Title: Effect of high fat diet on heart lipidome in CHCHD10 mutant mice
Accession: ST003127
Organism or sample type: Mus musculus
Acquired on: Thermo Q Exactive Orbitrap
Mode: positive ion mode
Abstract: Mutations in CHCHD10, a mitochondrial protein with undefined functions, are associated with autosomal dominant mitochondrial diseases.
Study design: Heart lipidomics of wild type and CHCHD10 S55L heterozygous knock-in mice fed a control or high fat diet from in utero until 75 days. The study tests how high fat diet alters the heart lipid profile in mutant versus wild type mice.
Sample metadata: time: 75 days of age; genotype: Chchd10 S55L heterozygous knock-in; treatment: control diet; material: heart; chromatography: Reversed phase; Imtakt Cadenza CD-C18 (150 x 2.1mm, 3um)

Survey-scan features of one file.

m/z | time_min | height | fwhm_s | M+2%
414.3388 | 14.34 | 2.9e5 | 12 | -
913.4514 | 14.34 | 2.8e5 | 9 | -
779.5407 | 14.34 | 2.4e5 | 8 | -
960.6552 | 14.34 | 2.3e5 | 8 | -
903.4937 | 14.36 | 2.1e6 | 12 | -
388.3414 | 14.36 | 9.3e5 | 578 | -
976.7613 | 14.36 | 3.9e5 | 7 | -
623.5018 | 14.36 | 3.0e5 | 12 | -
802.5340 | 14.38 | 2.9e6 | 17 | -
818.5078 | 14.38 | 6.5e5 | 20 | 41
774.5645 | 14.38 | 5.8e5 | 13 | -
919.4678 | 14.38 | 3.6e5 | 8 | -
803.5955 | 14.38 | 3.2e5 | 16 | -
610.1828 | 14.38 | 2.3e5 | 8 | -
988.4726 | 14.40 | 3.5e5 | 12 | -
817.4951 | 14.42 | 2.7e5 | 9 | -
313.2728 | 14.42 | 2.3e5 | 16 | -
812.5197 | 14.44 | 4.3e6 | 12 | 15
738.5052 | 14.44 | 1.2e6 | 13 | -
727.5733 | 14.46 | 7.7e5 | 12 | -
802.5912 | 14.46 | 5.5e5 | 17 | -
850.4757 | 14.46 | 2.6e5 | 9 | -
760.4868 | 14.46 | 2.4e5 | 7 | -
739.5090 | 14.50 | 5.9e5 | 15 | -
846.5296 | 14.50 | 4.9e5 | 9 | -
945.4840 | 14.50 | 3.9e5 | 16 | -
800.5786 | 14.50 | 3.8e5 | 13 | -
939.4653 | 14.50 | 3.7e5 | 10 | -
739.3737 | 14.50 | 3.5e5 | 13 | -
742.5369 | 14.50 | 3.5e5 | 14 | -
923.4996 | 14.52 | 2.8e6 | 12 | 20
840.5726 | 14.52 | 1.0e6 | 10 | 20
906.5977 | 14.52 | 8.5e5 | 9 | -
823.5471 | 14.52 | 4.1e5 | 9 | -
941.4664 | 14.52 | 4.0e5 | 14 | 67
387.2884 | 14.52 | 3.7e5 | 9 | -
798.5624 | 14.52 | 3.6e5 | 13 | -
827.5375 | 14.52 | 3.6e5 | 14 | -
704.5672 | 14.52 | 2.5e5 | 10 | -
624.4823 | 14.52 | 2.3e5 | 14 | -
